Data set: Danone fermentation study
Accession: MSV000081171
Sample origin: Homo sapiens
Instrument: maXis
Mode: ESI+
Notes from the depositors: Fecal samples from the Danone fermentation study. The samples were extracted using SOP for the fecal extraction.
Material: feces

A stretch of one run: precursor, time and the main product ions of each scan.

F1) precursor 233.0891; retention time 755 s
105.0333 | 97.0; 167.0310 | 35.8; 179.0044 | 100.0; 184.9311 | 35.8; 195.0177 | 43.3; 197.0120 | 50.8; 209.0650 | 74.6; 209.9475 | 34.3; 211.9389 | 88.0; 227.9576 | 34.3

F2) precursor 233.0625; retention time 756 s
105.0181 | 39.7; 105.0323 | 77.9; 161.9996 | 29.4; 166.9619 | 41.2; 167.0087 | 44.1; 187.0053 | 41.2; 190.9021 | 47.1; 200.0276 | 39.7; 209.0666 | 100.0; 215.0248 | 48.5

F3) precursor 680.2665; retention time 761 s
290.8370 | 5.5; 307.3397 | 5.3; 337.1055 | 42.9; 338.1068 | 10.4; 365.0833 | 6.0; 365.1345 | 100.0; 366.1401 | 17.2; 444.8371 | 5.1; 483.1411 | 5.5; 554.8928 | 7.0

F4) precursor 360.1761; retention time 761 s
105.0321 | 24.0; 106.0413 | 7.4; 163.0732 | 100.0; 164.0350 | 7.8; 164.0794 | 12.6; 240.8972 | 6.2; 283.0295 | 9.5; 288.8992 | 7.6; 337.0541 | 8.3; 358.0509 | 6.9

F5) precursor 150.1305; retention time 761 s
104.0063 | 4.0; 105.0331 | 14.5; 106.0235 | 2.4; 107.0799 | 3.4; 121.0330 | 3.4; 122.0128 | 3.6; 132.0436 | 2.8; 135.1032 | 11.7; 150.1272 | 100.0

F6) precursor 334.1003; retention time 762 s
105.0354 | 10.9; 149.0582 | 100.0; 150.0622 | 19.7; 151.0641 | 4.7; 196.0853 | 3.0; 276.8861 | 2.1; 312.8294 | 2.1

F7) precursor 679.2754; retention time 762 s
244.1053 | 4.3; 337.1031 | 54.2; 338.1031 | 12.4; 365.1350 | 100.0; 366.1369 | 19.3; 367.1396 | 4.8; 488.5259 | 4.5; 494.8537 | 5.4; 588.8043 | 5.1; 631.0454 | 4.5

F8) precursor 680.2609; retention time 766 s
337.1035 | 17.6; 338.1097 | 10.2; 365.1329 | 100.0; 366.1432 | 15.8; 367.1425 | 9.7; 427.1355 | 4.3; 484.7677 | 4.6; 541.8178 | 4.2; 560.9006 | 4.2; 599.9968 | 4.6

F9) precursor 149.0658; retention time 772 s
80.9454 | 6.7; 95.0476 | 7.3; 105.0326 | 100.0; 138.0551 | 8.8

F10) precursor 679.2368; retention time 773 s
337.1058 | 60.3; 338.1140 | 8.2; 365.0406 | 6.1; 365.1355 | 100.0; 366.1388 | 20.5; 558.0692 | 6.3; 593.9844 | 6.7; 608.0844 | 10.5; 629.9048 | 6.1; 632.6778 | 5.9

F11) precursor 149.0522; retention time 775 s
105.0332 | 100.0; 108.9868 | 7.4; 117.0357 | 10.1; 135.1021 | 22.6; 138.0374 | 10.5

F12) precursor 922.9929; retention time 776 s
245.9392 | 17.9; 247.9267 | 23.2; 321.9316 | 15.4; 543.9572 | 15.0; 545.9588 | 28.0; 565.9641 | 36.0; 677.9744 | 100.0; 678.9655 | 15.4; 789.9889 | 86.4; 790.9918 | 22.6

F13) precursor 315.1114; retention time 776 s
105.0342 | 11.3; 149.0588 | 100.0; 150.0631 | 16.5

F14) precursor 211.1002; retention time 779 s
105.0333 | 30.3; 133.9774 | 9.1; 143.9989 | 6.1; 149.0587 | 100.0; 150.0635 | 7.2; 151.1115 | 8.3; 166.9215 | 6.6; 176.9815 | 8.3; 182.0381 | 8.0; 190.0761 | 8.3

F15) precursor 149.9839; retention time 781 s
92.9950 | 18.2; 104.0091 | 16.4; 105.0341 | 100.0; 134.0987 | 28.5; 135.1014 | 10.3
